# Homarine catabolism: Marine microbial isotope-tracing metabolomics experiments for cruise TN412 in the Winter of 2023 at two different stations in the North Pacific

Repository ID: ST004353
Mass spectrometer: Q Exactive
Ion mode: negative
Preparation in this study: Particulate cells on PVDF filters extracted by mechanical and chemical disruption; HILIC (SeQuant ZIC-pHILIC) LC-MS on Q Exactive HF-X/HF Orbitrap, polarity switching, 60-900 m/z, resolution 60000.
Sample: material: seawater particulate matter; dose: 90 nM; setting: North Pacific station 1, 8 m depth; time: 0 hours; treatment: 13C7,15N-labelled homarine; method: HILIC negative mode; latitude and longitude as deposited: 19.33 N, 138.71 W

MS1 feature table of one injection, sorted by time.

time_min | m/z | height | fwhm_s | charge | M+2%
1.15 | 230.105 | 5.2e4 | 15 | - | -
1.18 | 61.036 | 4.9e4 | 8 | - | -
1.21 | 134.035 | 5.0e5 | 7 | - | -
1.21 | 123.055 | 4.9e5 | 8 | - | -
1.21 | 95.024 | 4.8e5 | 6 | - | -
1.21 | 111.055 | 4.8e5 | 6 | - | -
1.21 | 107.024 | 4.0e5 | 5 | - | -
1.21 | 108.056 | 3.4e5 | 4 | - | -
1.21 | 175.062 | 3.3e5 | 4 | - | -
1.21 | 149.046 | 3.2e5 | 4 | - | -
1.21 | 138.066 | 3.1e5 | 5 | - | -
1.21 | 97.040 | 3.1e5 | 5 | - | -
1.21 | 65.997 | 3.0e5 | 5 | - | -
1.21 | 108.019 | 3.0e5 | 4 | - | -
1.21 | 67.029 | 2.8e5 | 5 | - | -
1.21 | 134.071 | 2.7e5 | 5 | - | -
1.21 | 90.009 | 2.4e5 | 11 | - | -
1.21 | 125.035 | 2.2e5 | 4 | - | -
1.21 | 202.073 | 1.9e5 | 4 | - | -
1.21 | 161.046 | 1.9e5 | 4 | - | -
1.21 | 98.024 | 1.9e5 | 17 | - | -
1.21 | 160.062 | 1.8e5 | 4 | - | -
1.21 | 148.062 | 1.7e5 | 6 | - | -
1.21 | 111.019 | 1.6e5 | 6 | - | -
1.21 | 84.019 | 1.6e5 | 6 | - | -
1.21 | 98.035 | 1.4e5 | 6 | - | -
1.21 | 94.040 | 1.4e5 | 4 | - | -
1.21 | 104.024 | 1.3e5 | 6 | - | -
1.21 | 123.067 | 1.3e5 | 9 | - | -
1.21 | 133.040 | 1.3e5 | 9 | - | -
1.21 | 158.046 | 1.2e5 | 8 | - | -
1.21 | 137.046 | 1.2e5 | 4 | - | -
1.21 | 96.008 | 1.1e5 | 5 | - | -
1.21 | 117.019 | 1.1e5 | 6 | - | -
1.21 | 140.046 | 1.1e5 | 5 | - | -
1.21 | 113.035 | 1.1e5 | 9 | - | -
1.21 | 112.039 | 9.8e4 | 6 | - | -
1.21 | 164.082 | 9.8e4 | 8 | - | -
1.21 | 179.057 | 9.5e4 | 7 | - | -
1.21 | 112.051 | 9.2e4 | 6 | - | -
1.21 | 166.062 | 9.1e4 | 5 | - | -
1.21 | 149.082 | 8.7e4 | 6 | - | -
1.21 | 176.057 | 8.5e4 | 7 | - | -
1.21 | 201.089 | 8.5e4 | 8 | - | -
1.21 | 139.050 | 7.9e4 | 6 | - | -
1.21 | 191.057 | 7.9e4 | 12 | - | -
1.21 | 138.030 | 7.2e4 | 6 | - | -
1.21 | 243.100 | 7.1e4 | 9 | - | -
1.21 | 110.024 | 6.8e4 | 8 | - | -
1.21 | 147.055 | 6.7e4 | 5 | - | -
1.21 | 164.057 | 6.7e4 | 6 | - | -
1.21 | 115.050 | 6.5e4 | 14 | - | -
1.21 | 241.084 | 6.4e4 | 6 | - | -
1.21 | 119.035 | 6.4e4 | 10 | - | -
1.21 | 178.062 | 6.3e4 | 4 | - | -
1.21 | 123.019 | 6.2e4 | 6 | - | -
1.21 | 215.105 | 6.2e4 | 6 | - | -
1.21 | 143.035 | 6.1e4 | 8 | - | -
1.21 | 154.061 | 6.1e4 | 6 | - | -
1.21 | 151.050 | 6.0e4 | 10 | - | -
1.21 | 150.030 | 5.9e4 | 12 | - | -
1.21 | 237.089 | 5.3e4 | 10 | - | -
1.21 | 127.050 | 5.2e4 | 18 | - | -
1.21 | 218.105 | 5.2e4 | 12 | - | -
1.21 | 85.040 | 5.0e4 | 6 | - | -
1.21 | 125.071 | 5.0e4 | 17 | - | -
1.21 | 137.071 | 4.6e4 | 12 | - | -
1.21 | 160.070 | 4.4e4 | 10 | - | -
1.26 | 311.169 | 4.5e4 | 22 | - | -
1.28 | 61.001 | 2.5e5 | 17 | - | -
1.28 | 165.040 | 6.0e4 | 9 | - | -
1.28 | 473.283 | 4.6e4 | 25 | - | -
1.29 | 272.019 | 5.6e4 | 17 | - | -
1.32 | 239.140 | 6.0e4 | 37 | - | -
1.32 | 337.906 | 4.4e4 | 9 | - | -
1.34 | 426.968 | 6.5e4 | 14 | - | -
1.35 | 351.045 | 1.9e5 | 9 | - | -
1.35 | 238.127 | 5.4e4 | 17 | - | -
1.35 | 215.009 | 4.5e4 | 8 | - | -
1.37 | 365.061 | 7.5e4 | 10 | - | -
1.37 | 312.012 | 4.5e4 | 9 | - | -
1.38 | 116.927 | 4.9e5 | 68 | - | -
1.38 | 301.048 | 1.8e5 | 7 | - | -
1.38 | 315.064 | 8.8e4 | 8 | - | -
1.43 | 287.033 | 1.0e5 | 7 | - | -
1.43 | 168.989 | 7.4e4 | 5 | - | -
1.43 | 353.010 | 5.1e4 | 6 | - | -
1.43 | 239.129 | 4.9e4 | 7 | - | -
1.44 | 387.170 | 9.3e4 | 11 | - | -
1.44 | 85.040 | 5.0e4 | 11 | - | -
1.46 | 227.201 | 8.3e4 | 17 | - | -
1.46 | 309.171 | 5.5e4 | 8 | - | -
1.46 | 170.996 | 5.3e4 | 56 | - | -
1.46 | 283.630 | 4.5e4 | 10 | - | -
1.47 | 237.035 | 1.5e5 | 6 | - | -
1.49 | 76.987 | 2.6e5 | 4 | - | -
1.49 | 293.176 | 1.9e5 | 11 | 1 | -
1.49 | 212.132 | 5.2e4 | 57 | - | -
1.49 | 72.992 | 4.4e4 | 11 | - | -
1.51 | 199.170 | 2.7e5 | 11 | - | -
1.51 | 61.017 | 2.4e5 | 6 | - | -
1.52 | 61.027 | 5.5e4 | 7 | - | -
1.54 | 94.040 | 1.0e5 | 12 | - | -
1.54 | 329.128 | 9.8e4 | 7 | - | -
1.54 | 147.030 | 8.9e4 | 6 | - | -
1.54 | 401.088 | 6.9e4 | 8 | - | -
1.54 | 227.092 | 4.6e4 | 16 | - | -
1.54 | 160.070 | 4.4e4 | 11 | - | -
1.55 | 118.040 | 4.3e5 | 15 | - | -
1.55 | 117.020 | 7.6e4 | 7 | - | -
1.55 | 178.073 | 4.8e4 | 15 | - | -
1.55 | 154.061 | 4.7e4 | 24 | - | -
1.57 | 162.982 | 3.7e5 | 5 | - | -
1.57 | 76.003 | 5.5e4 | 18 | - | -
1.57 | 241.084 | 5.5e4 | 8 | - | -
1.57 | 129.055 | 5.0e4 | 10 | - | -
1.57 | 179.093 | 4.7e4 | 7 | - | -
1.58 | 118.991 | 2.8e5 | 5 | - | -
1.58 | 185.154 | 9.7e4 | 8 | - | -
1.58 | 61.027 | 7.3e4 | 28 | - | -
1.58 | 193.073 | 5.7e4 | 15 | - | -
1.60 | 61.017 | 9.2e4 | 13 | - | -
1.60 | 95.979 | 6.2e4 | 24 | - | -
1.61 | 171.138 | 3.4e5 | 10 | - | -
1.61 | 123.019 | 5.6e4 | 14 | - | -
1.61 | 87.008 | 4.4e4 | 14 | - | -
1.61 | 115.003 | 4.4e4 | 6 | - | -
1.63 | 146.046 | 6.6e4 | 50 | - | -
1.63 | 212.132 | 5.9e4 | 19 | - | -
1.63 | 114.935 | 5.7e4 | 11 | - | -
1.63 | 165.040 | 5.6e4 | 19 | - | -
1.65 | 209.095 | 3.6e5 | 7 | - | -
1.65 | 173.118 | 1.1e5 | 7 | - | -
1.65 | 173.005 | 4.7e4 | 8 | - | -
1.66 | 172.142 | 5.7e4 | 7 | - | -
1.66 | 313.145 | 5.5e4 | 11 | - | -
1.66 | 89.023 | 5.1e4 | 40 | - | -
1.68 | 377.983 | 4.6e4 | 9 | - | -
1.71 | 172.062 | 3.0e5 | 23 | - | -
1.71 | 134.071 | 2.2e5 | 26 | - | -
1.71 | 203.093 | 1.1e5 | 18 | - | -
1.71 | 228.089 | 1.1e5 | 21 | - | -
1.71 | 199.097 | 7.7e4 | 6 | - | -
1.71 | 119.043 | 6.5e4 | 14 | - | -
1.71 | 164.065 | 6.3e4 | 7 | - | -
1.71 | 459.187 | 6.1e4 | 4 | - | -
1.71 | 189.089 | 6.0e4 | 49 | - | -
1.71 | 170.047 | 5.1e4 | 38 | - | -
1.71 | 182.047 | 4.9e4 | 8 | - | -
1.71 | 115.050 | 4.5e4 | 9 | - | -
1.71 | 176.093 | 4.5e4 | 13 | - | -
1.72 | 133.059 | 1.3e5 | 16 | - | -
1.72 | 178.061 | 7.2e4 | 15 | - | -
1.72 | 229.084 | 6.7e4 | 18 | - | -
1.72 | 82.953 | 4.8e4 | 24 | - | -
1.72 | 93.028 | 4.8e4 | 5 | - | -
1.74 | 159.084 | 3.8e5 | 3 | - | -
1.74 | 61.001 | 3.1e5 | 7 | - | -
1.74 | 177.091 | 1.8e5 | 8 | - | -
1.74 | 99.055 | 5.0e4 | 56 | - | -
1.74 | 252.100 | 4.9e4 | 9 | - | -
1.74 | 175.098 | 4.4e4 | 8 | - | -
1.75 | 155.035 | 6.8e4 | 18 | - | -
1.75 | 271.086 | 6.6e4 | 6 | - | -
1.75 | 225.007 | 5.4e4 | 9 | - | -
1.75 | 131.060 | 4.4e4 | 19 | - | -
1.77 | 251.105 | 6.2e4 | 16 | - | -
1.77 | 173.022 | 5.5e4 | 4 | - | -
1.77 | 124.059 | 4.9e4 | 24 | - | -
1.77 | 215.104 | 4.6e4 | 7 | - | -
1.79 | 143.107 | 3.8e5 | 8 | - | -
1.79 | 319.140 | 3.4e5 | 9 | 1 | -
1.79 | 134.054 | 4.8e4 | 9 | - | -
1.79 | 152.082 | 4.5e4 | 34 | - | -
1.80 | 311.187 | 1.0e5 | 9 | - | -
1.80 | 205.073 | 6.2e4 | 19 | - | -
1.80 | 180.077 | 4.6e4 | 16 | - | -
1.82 | 158.046 | 1.2e5 | 56 | - | -
1.82 | 138.030 | 6.7e4 | 11 | - | -
1.83 | 179.034 | 9.6e4 | 7 | - | -
1.83 | 216.965 | 9.5e4 | 6 | - | -
1.83 | 61.027 | 8.7e4 | 21 | - | -
1.83 | 160.084 | 5.4e4 | 8 | - | -
1.85 | 214.968 | 2.2e5 | 6 | - | -
1.85 | 160.087 | 9.6e4 | 9 | - | -
1.85 | 145.983 | 5.0e4 | 7 | - | -
1.87 | 78.918 | 5.0e4 | 15 | - | -
1.87 | 114.935 | 4.7e4 | 12 | - | -
1.90 | 142.040 | 1.3e5 | 43 | - | -
1.90 | 115.029 | 1.1e5 | 49 | - | -
1.90 | 120.019 | 9.9e4 | 17 | - | -
1.90 | 166.062 | 9.2e4 | 31 | - | -
1.90 | 155.035 | 8.8e4 | 11 | - | -
1.90 | 200.057 | 8.2e4 | 30 | - | -
1.90 | 147.055 | 7.2e4 | 30 | - | -
1.90 | 149.082 | 7.1e4 | 57 | - | -
1.90 | 165.019 | 6.3e4 | 7 | - | -
1.90 | 158.035 | 5.9e4 | 25 | - | -
1.90 | 151.050 | 5.5e4 | 55 | - | -
1.90 | 240.089 | 5.4e4 | 9 | - | -
